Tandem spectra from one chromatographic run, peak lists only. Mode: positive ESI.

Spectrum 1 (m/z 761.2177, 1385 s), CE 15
432.0946	138
417.0390	148
357.0683	227
356.0688	150
343.0168	247
342.0198	226
341.0173	293
283.0555	222
283.0493	630
282.0512	496
281.0517	999
221.0826	241
207.0341	248
147.0646	320

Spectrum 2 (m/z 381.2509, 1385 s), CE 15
341.0218	443
341.0086	480
340.3078	405
327.0737	632
325.9956	658
324.9900	917
309.2788	480
275.0794	392
264.1455	379
259.0144	379
212.1082	999
150.0678	493
112.8948	797
110.0627	379

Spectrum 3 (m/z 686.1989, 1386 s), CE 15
430.0926	210
429.0905	198
357.0671	285
343.0154	999
342.0169	746
341.0177	899
324.9830	190
268.9961	234
267.9983	218
222.0840	293
221.0834	506
208.0317	221
207.0322	514
147.0652	410

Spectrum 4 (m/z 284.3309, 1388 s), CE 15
284.3306	999
266.9980	73
266.1945	28
251.9685	74
250.9711	27
248.9887	37
248.7749	33
213.0837	30
203.9591	25
183.0235	32
180.9449	31
178.9688	24
176.1423	36
132.0733	24

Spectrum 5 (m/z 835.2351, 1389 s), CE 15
835.2371	544
358.0621	278
357.0695	972
356.0698	380
355.0702	827
344.0180	223
341.0225	195
283.0474	612
282.0510	693
281.0524	666
268.0007	259
223.0841	183
222.0837	223
221.0849	999

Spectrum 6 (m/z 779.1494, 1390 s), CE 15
779.1603	337
779.1434	999
733.3015	59
678.3550	62
575.9483	60
507.4270	53
499.1472	90
465.8959	66
293.0753	53
236.1515	77
206.9326	57
160.0784	53
121.0988	75
112.8990	53

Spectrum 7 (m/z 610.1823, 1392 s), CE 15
415.0393	108
400.9839	208
400.9753	99
357.0699	295
356.0705	290
355.0685	999
282.0493	210
281.0507	532
269.0002	120
267.9989	139
266.9998	841
223.0770	129
221.0827	687
147.0668	160

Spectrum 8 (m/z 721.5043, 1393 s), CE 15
721.4935	999
646.7296	295
626.2429	405
607.3075	279
587.4178	279
575.8328	388
555.5384	270
523.7541	270
468.3697	329
345.1413	371
303.1350	261
176.8743	329
114.8942	594
112.8988	294

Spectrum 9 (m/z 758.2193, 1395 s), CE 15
758.2190	95
503.1071	171
429.0885	128
415.0363	106
355.0702	190
343.0149	99
342.0224	132
341.0174	389
326.9674	222
282.0502	215
281.0514	999
221.0845	372
207.0331	216
147.0658	242

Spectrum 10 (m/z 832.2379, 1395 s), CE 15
832.2369	123
429.0886	116
357.0670	161
356.0711	315
355.0703	999
341.0177	281
326.9679	105
281.0515	601
267.9988	115
266.9981	293
222.0848	124
221.0841	432
207.0335	157
147.0655	157

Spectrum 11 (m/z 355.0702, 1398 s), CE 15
341.0225	224
339.1828	239
298.1540	143
297.2948	147
296.2969	149
271.2061	173
269.9743	210
267.0005	999
252.9652	244
251.9693	334
250.9689	692
250.9634	257
190.0890	150
167.1536	165

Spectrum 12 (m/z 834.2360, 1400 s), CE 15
357.0689	375
356.0780	246
356.0683	411
355.0710	999
342.0153	132
341.0200	227
326.9629	151
283.0476	267
282.0514	440
281.0520	798
266.9995	278
221.0853	609
207.0315	136
147.0660	216

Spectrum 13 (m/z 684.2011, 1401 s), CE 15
431.0877	166
430.0898	205
429.0880	608
355.0706	376
343.0139	207
342.0170	254
341.0185	999
324.9865	150
281.0555	118
281.0490	293
266.9983	228
221.0850	502
207.0321	410
147.0650	237

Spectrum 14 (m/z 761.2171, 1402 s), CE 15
431.0843	220
414.0503	280
356.0679	215
343.0152	274
342.0177	384
328.9618	260
283.0481	923
282.0553	372
282.0468	243
281.0504	999
223.0794	242
221.0840	278
207.0342	331
147.0670	326

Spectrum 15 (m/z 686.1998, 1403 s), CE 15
429.0856	479
357.0704	363
356.0730	270
355.0717	456
343.0138	810
342.0178	999
341.0166	796
283.0463	356
268.9974	310
267.0003	301
221.0852	460
208.0326	255
207.0318	664
147.0657	398

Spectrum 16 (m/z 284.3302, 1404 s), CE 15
284.3336	999
284.3274	883
269.0970	72
266.9976	116
258.1279	76
254.0887	60
252.9638	83
251.9673	88
250.9654	88
223.9317	72
208.1031	76
187.1384	65
178.9678	154
100.0766	83

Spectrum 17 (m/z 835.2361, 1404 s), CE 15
507.0312	216
358.0719	220
357.0652	999
356.0733	684
355.0697	839
343.0159	274
283.0471	843
281.0505	485
268.9924	280
266.9973	221
223.0796	345
221.0835	786
207.0329	360
147.0682	419

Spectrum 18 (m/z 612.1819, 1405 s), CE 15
357.0724	517
357.0656	999
356.0702	584
355.0707	991
326.9704	220
282.0511	356
281.0499	657
268.9912	381
268.0017	516
266.9976	712
254.9072	356
250.9656	304
221.0852	709
147.0648	436

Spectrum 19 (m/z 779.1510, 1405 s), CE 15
779.1504	999
777.5792	122
765.4602	53
728.3914	53
682.1926	89
538.1810	85
523.4620	137
508.4520	75
452.1223	67
356.7652	55
324.8223	63
299.7074	60
119.8420	290
114.8966	101

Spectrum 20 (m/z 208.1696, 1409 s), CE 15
208.1695	832
194.1506	46
193.1722	44
193.1453	468
192.1383	999
179.1272	68
178.1227	497
177.1154	201
176.1071	290
162.0917	134
151.0998	57
149.0855	51
135.0924	49
123.0675	43

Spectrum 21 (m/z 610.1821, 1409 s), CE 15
400.9835	317
357.0662	236
356.0712	385
355.0696	999
326.9674	130
281.0507	596
268.0061	84
267.9998	275
266.9980	730
265.0174	75
222.0876	261
221.0847	679
149.0441	79
147.0670	156

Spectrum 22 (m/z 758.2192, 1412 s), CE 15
758.2090	94
503.1046	120
429.0887	111
415.0349	135
355.0685	150
341.0178	381
326.9653	171
283.0497	101
282.0543	252
281.0508	999
267.0015	142
221.0851	237
207.0330	208
147.0665	283

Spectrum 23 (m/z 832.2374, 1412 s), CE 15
832.2337	180
415.0323	180
400.9832	168
357.0660	221
356.0694	517
355.0686	999
342.0179	136
283.0474	152
282.0524	144
281.0508	782
266.9993	402
221.0840	379
207.0332	215
147.0672	209

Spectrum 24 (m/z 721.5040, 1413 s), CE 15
721.5118	554
721.4941	792
706.7069	553
677.5157	513
542.1988	487
513.4450	684
470.3893	645
356.1172	671
227.0518	579
152.1081	645
119.0666	684
114.8947	724
113.0145	500
112.8975	999

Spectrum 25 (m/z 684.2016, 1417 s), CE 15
431.0874	126
430.0889	109
429.0869	427
400.9837	110
356.0788	93
355.0683	306
342.0189	295
341.0186	999
324.9888	156
281.0502	248
266.9984	244
221.0851	380
207.0329	314
147.0656	266

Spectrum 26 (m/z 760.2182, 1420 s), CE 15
760.2217	205
430.0851	150
344.0194	119
343.0133	264
342.0174	245
341.0144	264
326.9667	246
283.0473	396
282.0527	482
281.0509	999
223.0815	127
222.0867	119
221.0837	486
147.0664	429

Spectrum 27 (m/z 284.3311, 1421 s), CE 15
284.3315	999
270.2273	28
268.2992	31
252.9561	27
241.1777	36
240.2287	32
231.1149	30
222.9391	42
178.9657	33
152.0575	51
142.0801	24
140.9893	40
119.0590	35
100.0744	30

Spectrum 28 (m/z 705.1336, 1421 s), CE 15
705.1379	999
703.3374	92
635.0737	71
632.9092	74
582.8129	84
574.7110	66
495.2402	69
412.4097	66
308.2897	69
291.7761	132
176.8786	192
133.0833	103
114.8900	129
112.8966	137

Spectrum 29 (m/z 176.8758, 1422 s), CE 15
176.8742	617
174.0907	404
166.1437	488
165.0711	319
162.0931	404
151.1239	999
149.1075	701
148.0977	444
139.0369	340
132.0692	638
125.1080	765

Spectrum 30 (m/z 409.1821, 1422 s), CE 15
409.1811	999
383.2570	219
355.2212	127
320.2610	112
299.1188	127
268.2640	193
237.1996	145
237.1086	118
176.8753	127
147.1206	136
145.9407	816
116.0736	118
114.1320	101
100.0408	197

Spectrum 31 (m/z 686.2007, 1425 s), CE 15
431.0861	660
430.0840	355
429.0856	264
357.0667	254
343.0161	999
342.0194	796
341.0179	868
268.9930	216
267.0004	375
222.0852	402
221.0833	557
207.0331	512
148.0651	263
147.0655	385

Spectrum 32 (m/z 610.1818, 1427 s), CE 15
401.9832	85
400.9888	179
357.0663	205
356.0715	304
355.0677	999
326.9688	120
282.0534	133
281.0518	568
268.9960	121
267.9998	201
266.9985	672
221.0845	428
149.0456	84
147.0679	115

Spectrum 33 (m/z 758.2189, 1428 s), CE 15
758.2175	133
503.1068	110
429.0841	120
355.0705	168
342.0188	156
341.0178	445
326.9655	152
283.0499	164
282.0498	235
281.0508	999
266.9983	106
221.0837	315
207.0331	158
147.0657	289

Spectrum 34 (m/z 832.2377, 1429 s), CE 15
832.2366	154
415.0393	139
357.0680	200
356.0698	278
355.0706	999
341.0174	217
283.0461	120
282.0516	209
281.0521	834
267.9987	114
267.0005	289
221.0840	529
207.0345	101
147.0654	162

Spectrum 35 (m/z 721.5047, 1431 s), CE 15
695.4523	140
687.3672	93
637.3043	87
612.3606	119
565.4986	105
550.4929	90
453.3067	119
401.8376	93
376.8490	90
311.2924	151
234.8157	131
180.1373	96
120.1069	999
112.8990	129

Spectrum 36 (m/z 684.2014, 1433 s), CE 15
684.2016	180
431.0842	164
430.0896	219
429.0899	369
355.0697	439
343.0119	162
342.0174	345
341.0176	999
324.9856	221
281.0499	299
266.9980	248
221.0838	362
207.0318	316
147.0656	265

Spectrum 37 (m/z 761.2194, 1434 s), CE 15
357.0638	122
355.0704	161
343.0149	502
342.0134	166
341.0154	396
283.0475	645
282.0516	319
281.0504	999
266.9947	146
221.0806	225
207.0353	133
149.0623	115
149.0459	146
147.0676	288

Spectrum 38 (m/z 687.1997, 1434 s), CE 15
430.0960	296
429.0850	353
358.0666	319
356.0737	289
344.0086	423
343.0099	472
342.0171	680
341.0178	801
283.0521	533
223.0794	308
221.0836	359
207.0328	999
176.8711	301
148.0693	344

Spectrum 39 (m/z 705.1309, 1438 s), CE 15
705.1308	999
608.2327	77
576.1323	121
574.9558	89
553.8502	68
537.4693	75
452.6633	71
393.8199	84
328.0957	68
325.2674	80
309.2880	114
176.8721	71
112.8958	166
100.9919	80

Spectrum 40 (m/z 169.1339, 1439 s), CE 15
169.1351	999
136.1117	265
128.0615	437
113.0561	500
111.0947	515

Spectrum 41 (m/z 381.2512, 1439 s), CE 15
376.8107	188
365.2019	171
341.0205	329
324.9933	266
324.9839	228
323.2454	257
322.3073	291
322.1030	171
269.1680	394
240.2308	999
232.1338	223
217.0993	183
194.0935	240
176.8763	217

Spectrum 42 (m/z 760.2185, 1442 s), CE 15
504.1077	111
355.0719	156
343.0151	281
342.0220	166
341.0176	350
283.0481	506
282.0540	450
282.0469	184
281.0506	999
223.0829	121
221.0860	288
208.0296	113
207.0309	202
147.0648	404

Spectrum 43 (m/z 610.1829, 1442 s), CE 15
402.9801	172
401.9868	174
400.9790	262
357.0684	234
356.0727	554
355.0693	936
282.0485	162
281.0512	645
268.9977	161
267.9999	228
266.9994	999
222.0866	177
221.0846	655
147.0656	250

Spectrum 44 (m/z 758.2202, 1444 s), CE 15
429.0913	121
429.0829	99
415.0375	221
355.0685	138
342.0184	182
341.0175	510
326.9645	190
282.0521	265
281.0508	999
266.9997	138
221.0871	185
221.0796	124
207.0327	249
147.0661	248

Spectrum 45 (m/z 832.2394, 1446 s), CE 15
832.2385	146
415.0373	125
400.9875	89
357.0667	146
356.0701	368
355.0697	999
341.0248	108
341.0135	118
282.0552	102
281.0505	838
266.9986	452
221.0842	483
207.0331	139
147.0654	141

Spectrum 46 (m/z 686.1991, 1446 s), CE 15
686.1973	461
431.0828	766
430.0895	521
357.0653	423
355.0669	460
343.0162	899
343.0095	378
342.0151	811
341.0186	999
268.9978	386
222.0819	384
221.0862	771
207.0332	428
147.0663	436

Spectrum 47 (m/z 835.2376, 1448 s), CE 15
417.0310	215
358.0705	175
357.0758	258
357.0661	999
356.0759	439
356.0669	281
355.0679	527
341.0179	257
283.0490	470
282.0496	302
281.0504	652
266.9986	423
222.0847	236
221.0835	565

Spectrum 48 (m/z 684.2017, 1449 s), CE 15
431.0866	137
429.0878	469
400.9861	116
356.0695	142
355.0697	289
343.0219	99
342.0166	245
341.0177	999
282.0519	128
281.0501	274
266.9997	344
221.0852	431
207.0323	311
147.0658	155

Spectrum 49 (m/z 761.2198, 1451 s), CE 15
761.2119	142
505.1089	156
417.0309	245
355.0674	148
343.0146	484
342.0175	278
283.0502	549
282.0605	167
282.0512	598
281.0495	999
267.0003	174
222.0856	198
207.0319	282
147.0651	320

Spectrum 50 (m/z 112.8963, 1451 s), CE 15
107.0940	999

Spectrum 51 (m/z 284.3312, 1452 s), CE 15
284.3310	999
268.0019	27
249.1853	43
210.0361	46
208.2143	45
183.0978	29
183.0027	31
166.9335	31
149.8530	32
147.8829	42
131.0399	32
100.9720	29
100.0910	31
100.0322	28

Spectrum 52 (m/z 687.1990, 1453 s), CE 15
431.0891	652
430.0893	239
357.0668	428
355.0722	226
344.0229	289
343.0172	999
342.0162	428
341.0164	786
282.0503	224
281.0519	346
267.9964	230
221.0872	223
208.0325	315
147.0656	257

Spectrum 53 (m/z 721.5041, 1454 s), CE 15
721.4946	960
677.9634	732
623.4585	507
468.4808	802
421.2679	591
371.7960	507
288.7720	492
279.0979	563
203.1391	647
197.8370	577
176.8769	999
160.9009	577
154.1603	619
133.1060	647

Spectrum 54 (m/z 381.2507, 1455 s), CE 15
359.0245	870
342.0196	736
342.0078	999
341.0255	774
324.3245	928
257.1408	774
241.2341	890
229.1592	967
176.8763	754
169.0666	716
157.0898	928
130.0881	890
114.8952	716
112.8982	716

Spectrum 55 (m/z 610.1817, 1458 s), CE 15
400.9859	299
357.0699	215
356.0714	283
355.0703	999
285.0143	74
282.0494	116
281.0593	69
281.0505	495
269.0011	87
267.9993	91
266.9986	724
223.0858	100
221.0851	438
147.0654	253

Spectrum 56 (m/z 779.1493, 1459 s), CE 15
779.1506	999
775.2842	91
752.5981	45
730.1088	45
722.0022	57
679.9546	53
659.5016	56
647.7120	53
567.5243	93
557.2321	62
523.4737	89
372.6608	45
257.2081	69
199.1703	60

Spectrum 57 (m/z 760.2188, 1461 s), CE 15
349.8047	314
343.0170	379
342.0119	286
341.0172	633
283.0515	472
283.0431	319
282.0529	999
281.0562	502
281.0490	992
222.0854	363
221.0861	914
221.0816	384
207.0309	427
147.0662	520

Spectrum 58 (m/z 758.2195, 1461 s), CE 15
758.2217	115
355.0694	247
342.0168	150
341.0179	530
326.9644	175
283.0493	109
282.0498	197
281.0505	999
267.0006	140
221.0872	153
221.0811	153
207.0330	191
149.0452	109
147.0663	219

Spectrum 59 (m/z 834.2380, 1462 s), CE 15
834.2266	125
357.0732	159
357.0638	572
356.0696	689
355.0689	999
341.0184	290
283.0494	358
282.0520	417
281.0491	684
266.9987	354
221.0847	472
207.0338	240
147.0670	368
107.1324	211

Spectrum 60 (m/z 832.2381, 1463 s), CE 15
832.2415	115
415.0331	126
357.0649	125
356.0690	348
355.0688	999
341.0172	258
283.0490	127
282.0525	178
281.0504	729
267.0009	231
266.9960	135
221.0845	485
207.0323	212
147.0657	192

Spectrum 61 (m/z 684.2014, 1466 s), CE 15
430.0876	177
429.0907	372
429.0833	131
400.9839	164
356.0694	144
355.0687	279
343.0158	192
342.0170	299
341.0176	999
281.0524	156
266.9990	257
221.0843	366
207.0323	345
147.0658	236

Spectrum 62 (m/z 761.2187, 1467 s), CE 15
344.0182	331
343.0166	287
342.0210	373
341.0175	337
326.9652	308
284.0461	340
283.0521	571
283.0465	586
282.0523	530
281.0509	999
221.0826	410
209.0282	236
207.0329	308
147.0667	374

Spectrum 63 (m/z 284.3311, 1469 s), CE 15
284.3318	999
275.9672	25
266.1794	39
250.9690	28
240.2382	35
240.2219	25
240.1440	25
207.1332	23
197.2545	23
197.1100	26
181.9316	30
160.0976	25
147.0761	35
105.9167	21

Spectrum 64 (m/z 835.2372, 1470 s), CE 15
835.2320	257
357.0742	408
357.0652	340
356.0681	439
355.0711	999
342.0177	211
341.0182	233
326.9720	194
283.0498	417
281.0510	601
268.9992	372
266.9991	282
221.0840	531
147.0666	460

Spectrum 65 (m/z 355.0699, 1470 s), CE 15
341.0175	711
324.9910	329
315.1531	265
268.9912	443
268.9840	239
267.0048	710
266.9993	999
252.9618	440
250.9716	415
250.9656	492
222.9429	279
203.9817	249
203.1058	260
174.9935	233

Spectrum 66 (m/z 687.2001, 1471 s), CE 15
431.0835	602
430.0886	394
429.0925	394
345.0157	420
344.0188	240
343.0184	999
342.0226	497
341.0170	941
281.0469	319
223.0783	345
222.0911	254
221.0878	341
207.0314	284
147.0664	906

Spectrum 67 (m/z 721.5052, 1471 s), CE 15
721.4987	191
715.0399	120
643.8759	999
503.2066	209
499.1479	155
480.3975	127
365.3455	179
341.0192	113
213.8436	130
212.1169	130
176.8770	213
160.9068	146
133.1378	649
123.9157	120

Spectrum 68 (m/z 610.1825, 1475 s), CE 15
401.9819	98
400.9831	171
357.0647	275
356.0713	375
355.0696	999
326.9661	151
282.0532	152
281.0511	511
268.0002	118
266.9993	813
222.0830	79
221.0861	355
221.0815	151
147.0660	160

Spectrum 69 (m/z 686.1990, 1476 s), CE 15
432.0895	340
431.0881	858
430.0841	528
429.0848	596
357.0679	317
356.0738	386
344.0187	428
343.0133	970
342.0179	890
341.0219	634
341.0148	999
268.9928	383
266.9997	542
221.0838	673

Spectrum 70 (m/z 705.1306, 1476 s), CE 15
705.1356	999
672.0285	107
631.2167	125
551.3275	104
518.2587	95
517.7863	143
464.6969	95
385.2356	137
363.6989	104
227.2026	198
184.0711	95
181.1008	122
176.8714	95
112.8942	160

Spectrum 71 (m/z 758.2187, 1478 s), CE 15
758.2219	112
415.0367	175
355.0690	147
342.0173	210
341.0185	528
326.9633	87
283.0484	109
282.0563	87
282.0504	243
281.0511	999
267.0001	126
221.0846	300
207.0327	159
147.0662	216

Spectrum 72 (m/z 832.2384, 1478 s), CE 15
429.0883	127
357.0652	165
356.0704	315
355.0689	999
341.0203	275
326.9676	106
282.0544	122
282.0461	102
281.0504	899
266.9999	293
223.0848	91
221.0851	567
207.0317	223
147.0654	190

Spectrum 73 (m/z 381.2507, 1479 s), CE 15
341.0179	999
327.0729	693
324.9848	356
324.3221	620
324.2317	392
322.3083	401
299.1565	529
296.9331	365
268.1737	356
259.8492	721
240.2319	356
239.1336	365
212.1081	694
170.1206	447

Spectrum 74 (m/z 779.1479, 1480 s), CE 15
779.1497	999
762.8624	46
736.4469	49
666.5657	46
531.6031	65
523.4673	58
520.6118	62
398.6914	48
299.2576	55
270.1789	64
238.8890	52
226.1642	74
176.8755	90
112.8958	105

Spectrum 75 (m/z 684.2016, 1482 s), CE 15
431.0876	135
430.0844	125
429.0887	541
400.9853	137
355.0697	390
343.0172	175
342.0183	362
341.0167	999
324.9869	125
281.0503	316
267.0002	175
221.0849	453
207.0327	315
147.0652	181

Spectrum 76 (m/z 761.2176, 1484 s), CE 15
505.1087	305
343.0198	256
343.0115	379
342.0155	373
341.0160	383
326.9644	233
284.0459	223
283.0498	917
283.0426	393
282.0511	999
281.0514	804
281.0452	352
221.0836	290
147.0664	454

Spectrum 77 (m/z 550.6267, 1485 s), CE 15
550.6261	999
538.1995	10
506.3820	10
439.2082	17
383.1497	11
327.0806	14
311.1296	12
299.3441	15
298.3499	54
298.3416	45
259.1002	12
254.2376	9
176.8716	18
112.8960	25

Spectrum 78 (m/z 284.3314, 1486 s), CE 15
284.3296	999
252.9684	34
249.2254	31
246.1313	37
220.8370	35
218.1112	46
204.0153	35
178.9668	22
160.0897	24
144.0118	24
129.8981	22
128.0639	46
120.9558	26
111.0918	23

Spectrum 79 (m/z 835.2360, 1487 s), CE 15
357.0742	594
357.0656	879
356.0710	926
355.0730	628
355.0647	398
283.0496	811
282.0494	569
281.0497	999
267.0023	344
223.0849	460
222.0844	358
221.0854	946
149.0447	274
147.0671	324

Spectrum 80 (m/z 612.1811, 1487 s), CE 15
357.0683	429
357.0609	548
356.0735	677
355.0725	420
355.0625	566
283.0468	432
282.0558	382
281.0514	894
267.9974	556
266.9973	999
223.0806	396
221.0842	603
207.0318	370
176.8762	373

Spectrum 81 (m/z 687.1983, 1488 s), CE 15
431.0811	558
430.0919	159
357.0682	424
345.0122	170
344.0176	313
343.0143	999
342.0157	396
341.0222	482
268.0048	153
221.0824	250
207.0316	204
176.8758	182
149.0470	161
147.0672	288

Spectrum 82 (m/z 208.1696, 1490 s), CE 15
208.1693	999
194.1493	38
193.1497	191
193.1454	445
192.1389	922
178.1227	439
177.1118	46
176.1060	278
176.1012	65
165.1145	42
162.0917	160
148.0787	39
135.0689	29
115.0581	42

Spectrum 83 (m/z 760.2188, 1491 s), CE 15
355.0721	157
343.0173	264
342.0188	314
341.0185	464
326.9646	230
283.0475	712
282.0509	571
281.0503	999
266.9990	183
223.0828	211
222.0850	160
221.0843	276
207.0328	340
147.0643	247

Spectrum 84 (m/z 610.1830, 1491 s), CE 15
415.0328	95
400.9827	357
357.0676	354
356.0716	414
355.0695	999
283.2654	112
282.0501	217
281.0501	876
268.0001	214
266.9981	840
250.9698	167
221.0899	149
221.0847	571
147.0656	316

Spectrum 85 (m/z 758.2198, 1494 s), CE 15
758.2208	195
503.1032	119
415.0371	136
355.0705	113
342.0170	157
341.0170	508
326.9684	125
283.0492	222
282.0511	302
281.0507	999
266.9985	118
221.0842	367
207.0321	275
147.0650	264

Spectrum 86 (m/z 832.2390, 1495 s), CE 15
832.2458	97
357.0657	172
356.0716	280
355.0698	999
341.0175	280
283.0485	78
282.0525	185
281.0507	524
266.9978	346
223.0852	78
222.0847	137
221.0845	427
207.0322	189
147.0660	132

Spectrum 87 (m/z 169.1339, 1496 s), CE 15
169.1362	311
156.0863	466
155.0633	377
152.1062	488
141.0709	511
126.1264	400
106.0660	999

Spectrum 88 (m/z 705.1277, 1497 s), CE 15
705.1246	999
501.1504	113
453.5367	189
413.9133	108
329.1002	108
308.2908	93
255.2284	96
236.8837	93
215.0926	111
183.1108	102
176.8740	163
149.1342	105
135.0827	102
112.8959	270

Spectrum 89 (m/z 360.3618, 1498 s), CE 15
360.3605	999
298.6984	30
280.1852	42
269.3035	218
268.3001	807
267.8748	32
232.1671	52
219.0027	31
202.7773	42
197.8997	47
185.9454	36
144.9024	32
119.0881	47
108.0695	64

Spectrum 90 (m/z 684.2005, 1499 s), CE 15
431.0852	89
430.0878	165
429.0877	529
400.9833	96
356.0739	82
355.0674	311
343.0152	176
342.0201	256
341.0172	999
281.0503	210
266.9981	262
221.0836	342
207.0324	438
147.0657	215

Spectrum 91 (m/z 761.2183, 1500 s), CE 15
431.2278	274
355.0666	386
344.0189	224
343.0234	272
343.0146	301
342.0250	274
341.0153	341
326.9651	275
283.0507	965
282.0514	579
281.0527	999
268.9978	232
221.0866	280
147.0677	218

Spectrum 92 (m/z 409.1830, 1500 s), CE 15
409.1845	999
394.3452	313
365.2680	410
327.2176	257
327.0776	281
270.7482	217
269.2350	321
254.1478	225
246.1871	402
204.1026	241
176.8758	329
147.0571	297
114.8938	426
113.1056	321

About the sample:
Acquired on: Waters SYNAPT G2-S
